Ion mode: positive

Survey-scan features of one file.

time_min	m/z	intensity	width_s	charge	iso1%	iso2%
4.23	757.205	1.4e1	5	-	-	-
4.23	102.017	1.3e1	5	-	-	-
4.25	611.156	3.9e1	7	-	-	-
4.25	100.507	1.1e1	6	-	-	-
4.26	114.973	1.1e1	10	-	-	-
4.27	235.555	2.0e1	2	-	-	-
4.28	548.219	8.1e0	4	-	-	-
4.30	529.037	3.3e1	3	-	-	-
4.30	326.044	1.0e1	4	-	-	-
4.30	100.511	1.0e1	2	-	-	-
4.30	117.933	7.1e0	4	-	-	-
4.31	130.015	1.1e1	7	-	-	-
4.33	577.156	1.9e1	3	-	-	-
4.33	112.959	1.2e1	3	-	-	-
4.34	209.076	8.1e0	4	-	-	-
4.35	115.965	1.7e1	12	-	-	-
4.35	171.993	1.2e1	7	-	-	-
4.35	102.011	1.1e1	6	-	-	-
4.36	154.997	1.3e1	4	-	-	-
4.36	110.017	1.2e1	11	-	-	-
4.37	114.974	1.4e1	4	-	-	-
4.37	154.986	1.1e1	5	-	-	-
4.38	100.013	6.9e0	4	-	-	-
4.39	129.951	8.8e0	4	-	-	-
4.40	197.083	4.1e1	2	-	-	-
4.41	756.186	3.2e1	3	-	-	-
4.41	593.129	1.7e1	3	-	-	-
4.41	202.086	1.2e1	3	-	-	-
4.41	567.148	7.1e0	3	-	-	-
4.41	772.180	1.1e1	3	-	-	-
4.42	1465.298	3.0e1	3	-	-	-
4.42	421.061	2.8e1	4	-	-	-
4.42	771.198	2.5e1	4	-	-	-
4.42	843.128	1.8e1	3	-	-	-
4.42	825.153	1.2e1	4	-	-	-
4.42	786.611	9.1e0	3	-	-	-
4.43	664.067	4.4e1	4	-	-	-
4.43	665.079	2.6e1	4	-	-	-
4.43	1466.262	1.9e1	3	-	-	-
4.43	649.131	1.7e1	2	-	-	-
4.43	112.013	1.5e1	3	-	-	-
4.43	373.250	1.4e1	4	-	-	-
4.44	596.164	3.3e1	2	-	-	-
4.45	785.182	2.8e1	2	-	-	-
4.47	186.958	3.8e1	4	-	-	-
4.47	158.005	3.0e1	5	-	-	-
4.49	110.016	2.0e1	11	-	-	-
4.50	577.153	2.0e1	6	-	-	-
4.50	737.419	1.5e1	3	-	-	-
4.50	581.148	1.0e1	5	-	-	-
4.51	169.982	1.6e1	2	-	-	-
4.52	801.208	3.9e1	5	-	-	-
4.52	112.019	2.0e1	9	-	-	-
4.52	114.971	1.5e1	10	-	-	-
4.52	374.231	1.5e1	4	-	-	-
4.52	130.010	1.5e1	4	-	-	-
4.52	100.509	1.5e1	7	-	-	-
4.52	609.142	1.4e1	4	-	-	-
4.52	177.061	1.1e1	5	-	-	-
4.52	116.976	7.1e0	7	-	-	-
4.53	117.935	1.1e1	14	-	-	-
4.54	165.986	6.1e0	3	-	-	-
4.55	186.959	4.5e1	4	-	-	-
4.55	139.026	8.1e0	2	-	-	-
4.56	279.170	4.8e1	5	-	-	-
4.56	111.980	2.0e1	3	-	-	-
4.57	169.978	1.7e1	7	-	-	-
4.57	449.109	6.1e0	2	-	-	-
4.57	102.092	7.9e0	3	-	-	-
4.58	480.220	1.4e1	3	-	-	-
4.58	143.961	1.2e1	7	-	-	-
4.58	612.175	6.1e0	4	-	-	-
4.59	115.964	1.5e1	5	-	-	-
4.59	145.933	1.3e1	5	-	-	-
4.59	758.194	1.1e1	2	-	-	-
4.60	156.970	1.4e1	7	-	-	-
4.60	100.504	8.3e0	5	-	-	-
4.61	579.151	1.9e1	3	-	-	-
4.63	158.000	2.6e1	4	-	-	-
4.63	130.006	1.4e1	7	-	-	-
4.63	126.958	8.1e0	13	-	-	-
4.63	235.177	6.1e0	4	-	-	-
4.63	582.138	3.1e1	2	-	-	-
4.63	111.985	2.2e1	5	-	-	-
4.64	611.156	2.8e1	2	-	-	-
4.65	141.964	4.3e1	6	-	-	-
4.66	543.183	2.5e1	3	-	-	-
4.67	171.997	1.6e1	10	-	-	-
4.68	758.194	4.2e1	4	-	-	-
4.68	788.196	3.2e1	4	-	-	-
4.68	158.005	2.4e1	5	-	-	-
4.69	114.967	1.0e1	3	-	-	-
4.70	165.056	4.4e1	2	-	-	-
4.70	111.982	1.6e1	10	-	-	-
4.71	289.989	2.5e1	4	-	-	-
4.71	305.979	1.5e1	3	-	-	-
4.74	950.100	1.9e1	3	-	-	-
4.74	102.017	1.5e1	6	-	-	-
4.75	159.972	1.7e1	3	-	-	-
4.75	116.979	5.1e0	6	-	-	-
